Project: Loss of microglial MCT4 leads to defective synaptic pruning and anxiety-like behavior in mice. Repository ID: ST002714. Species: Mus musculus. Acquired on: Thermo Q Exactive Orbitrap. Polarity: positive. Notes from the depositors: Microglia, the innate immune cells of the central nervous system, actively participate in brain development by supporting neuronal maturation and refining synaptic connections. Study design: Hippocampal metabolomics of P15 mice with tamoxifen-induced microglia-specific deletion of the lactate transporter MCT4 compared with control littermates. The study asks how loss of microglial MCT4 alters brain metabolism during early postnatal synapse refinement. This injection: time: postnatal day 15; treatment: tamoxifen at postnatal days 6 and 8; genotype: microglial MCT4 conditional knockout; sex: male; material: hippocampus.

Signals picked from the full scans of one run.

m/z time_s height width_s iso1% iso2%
88.509 110 2.2e5 3 - -
116.107 110 1.9e5 6 - -
205.017 110 1.9e5 8 - -
438.298 110 1.3e5 3 - -
102.066 110 1.1e5 8 - -
117.066 110 1.0e5 7 - -
296.147 110 8.6e4 4 - -
202.159 110 7.9e4 2 - -
119.523 110 5.6e4 8 - -
108.023 110 5.5e4 8 - -
121.101 110 4.1e4 8 - -
257.168 110 3.9e4 5 - -
518.322 110 3.8e4 3 - -
568.340 110 3.5e4 6 - -
139.112 110 3.3e4 4 - -
278.610 110 3.1e4 3 - -
354.932 110 2.8e4 3 - -
208.016 110 2.8e4 8 - -
66.034 110 2.5e4 5 - -
400.342 111 2.3e5 3 27 -
399.770 111 1.5e5 4 - -
194.118 111 1.3e5 2 - -
188.958 111 6.2e4 6 - -
207.018 111 4.5e4 9 - -
303.059 111 4.5e4 4 - -
308.091 111 3.8e4 5 - -
138.055 111 2.7e4 2 - -
153.128 111 1.9e4 4 - -
218.121 111 1.9e5 1 - -
432.764 111 1.7e5 6 - -
522.356 111 1.4e5 3 32 -
430.748 111 1.1e5 2 - -
131.035 111 1.0e5 8 - -
420.764 111 9.6e4 7 54 -
497.344 111 8.3e4 2 - -
502.293 111 8.1e4 11 - -
392.259 111 6.3e4 7 - -
385.754 111 5.9e4 2 - -
229.143 111 5.7e4 3 - -
410.762 111 5.2e4 2 - -
84.619 111 4.7e4 2 - -
546.352 111 4.4e4 2 - -
288.641 111 4.4e4 4 - -
209.154 111 3.4e4 4 - -
209.013 111 2.6e4 4 - -
135.117 111 2.3e4 5 - -
390.206 111 1.1e5 1 - -
190.072 111 1.0e5 1 - -
398.762 111 3.5e4 6 - -
127.112 111 2.6e4 4 - -
116.053 111 2.6e4 6 - -
115.077 112 7.0e4 3 - -
68.993 112 1.4e5 3 - -
111.522 112 7.8e4 3 - -
216.142 112 6.7e4 8 - -
154.997 112 5.6e4 2 - -
392.760 112 5.0e4 3 - -
566.322 112 4.4e4 3 - -
404.222 112 3.5e4 3 - -
454.293 112 3.5e4 7 - -
274.625 112 3.3e4 4 - -
544.340 113 3.7e5 3 24 -
257.222 113 2.9e5 1 - -
414.254 113 4.7e4 4 - -
81.521 113 2.4e5 2 - -
494.324 113 2.2e5 4 30 -
110.017 113 1.7e5 3 - -
95.060 113 1.7e5 8 - -
141.102 113 8.6e4 2 - -
299.633 113 8.6e4 3 31 -
415.262 113 8.1e4 3 - -
84.619 113 7.3e4 2 - -
198.149 113 5.7e4 1 - -
780.552 113 5.4e4 7 54 -
109.101 113 3.7e4 4 - -
422.762 113 3.5e4 2 - -
142.123 113 3.2e4 4 - -
516.306 113 2.7e4 2 - -
281.248 113 2.5e4 4 - -
611.339 113 2.4e4 4 - -
179.071 113 2.3e4 2 - -
86.042 113 2.3e4 2 - -
429.271 113 2.2e4 5 - -
133.064 113 2.2e4 6 - -
92.037 113 2.0e4 3 - -
158.964 113 2.0e4 4 - -
392.742 113 1.9e4 4 - -
101.071 113 5.0e5 10 - -
754.537 113 1.5e5 7 41 -
97.076 113 1.4e5 9 - -
290.610 113 8.1e4 2 - -
302.305 113 7.3e4 3 - -
804.553 113 7.0e4 5 - -
570.283 113 6.9e4 5 28 -
744.554 113 6.4e4 5 - -
805.556 113 5.9e4 3 - -
828.552 113 5.0e4 7 54 -
365.299 113 3.5e4 5 - -
752.559 113 3.3e4 5 - -
207.159 113 3.2e4 2 - -
621.304 113 3.0e4 2 - -
636.352 113 3.0e4 5 - -
503.296 113 2.8e4 4 - -
227.128 113 2.2e4 3 - -
421.770 113 2.2e4 2 - -
860.510 113 2.0e4 5 - -
143.082 113 1.9e4 2 - -
111.081 113 1.8e4 2 - -
526.293 114 2.8e5 3 32 -
524.371 114 2.6e5 8 26 7
496.340 114 2.4e5 8 - -
393.740 114 2.1e5 7 50 -
418.748 114 1.7e5 9 55 -
400.272 114 7.8e4 6 38 -
401.246 114 7.6e4 2 - -
274.274 114 7.2e4 9 - -
431.755 114 6.0e4 8 59 -
480.309 114 5.2e4 4 - -
478.330 114 5.0e4 4 - -
230.248 114 3.8e4 3 - -
728.521 114 3.6e4 3 58 -
830.566 114 3.6e4 6 - -
413.780 114 3.5e4 4 - -
335.221 114 3.5e4 3 - -
132.056 114 3.5e4 10 - -
126.022 114 3.3e4 8 - -
295.227 114 2.9e4 4 - -
425.280 114 2.9e4 1 - -
417.750 114 2.3e4 4 - -
594.377 114 2.2e4 7 - -
100.112 114 2.0e4 2 - -
106.053 114 1.6e4 5 - -
155.047 114 5.5e5 1 - -
127.016 114 2.4e5 1 - -
84.508 114 2.3e5 4 - -
205.060 114 2.3e5 2 - -
184.082 114 2.2e5 1 - -
406.748 114 1.0e5 4 53 -
433.265 114 8.3e4 4 36 -
610.336 114 7.8e4 4 - -
253.143 114 7.6e4 1 - -
81.393 114 7.4e4 2 - -
464.314 114 7.3e4 6 37 -
431.250 114 5.4e4 5 - -
84.507 114 5.1e4 7 - -
771.576 114 4.4e4 5 - -
415.763 114 4.2e4 7 - -
406.760 114 3.9e4 5 - -
787.546 114 3.6e4 8 90 -
791.542 114 3.3e4 6 - -
428.771 114 3.2e4 7 - -
87.062 114 2.6e4 5 - -
768.554 114 2.4e4 4 - -
608.392 114 2.3e4 3 - -
112.519 114 2.3e4 3 - -
149.024 114 2.2e4 5 - -
580.361 114 2.1e4 4 - -
356.294 114 4.2e4 5 - -
372.244 114 3.5e4 3 - -
443.756 114 2.8e4 3 - -
258.279 114 2.1e4 3 - -
102.074 114 2.0e4 4 - -
227.164 114 1.9e4 4 - -
232.137 115 1.5e5 1 - -
200.165 115 9.2e4 1 - -
337.237 115 5.9e4 1 - -
757.558 115 5.8e4 7 - -
798.539 115 4.2e4 3 51 -
703.575 115 4.1e4 7 35 -
319.227 115 4.0e4 1 - -
744.589 115 2.6e4 4 - -
133.033 115 2.2e4 5 - -
783.069 115 2.1e4 3 - -
774.031 115 2.1e4 5 - -
429.770 115 2.0e4 4 - -
90.177 115 2.0e4 3 - -
769.557 115 1.8e4 3 - -
107.060 115 1.5e4 3 - -
414.281 115 1.2e4 2 - -
207.124 115 4.1e4 2 - -
445.265 115 2.0e4 2 - -
786.601 116 5.8e5 8 52 -
808.585 116 5.7e5 7 52 -
186.131 116 3.3e5 5 10 -
729.591 116 2.8e5 7 61 -
84.619 116 1.3e5 6 - -
764.523 116 1.2e5 4 38 -
81.393 116 1.0e5 5 - -
836.614 116 9.1e4 8 47 -
300.290 116 8.7e4 2 19 -
756.553 116 8.3e4 5 - -
746.606 116 7.4e4 6 65 -
428.269 116 6.0e4 7 - -
790.539 116 5.7e4 6 - -
387.274 116 5.1e4 1 - -
772.078 116 4.8e4 1 - -
838.631 116 4.6e4 5 61 -
796.584 116 4.5e4 4 38 -
90.065 116 4.5e4 8 - -
405.285 116 4.3e4 2 - -
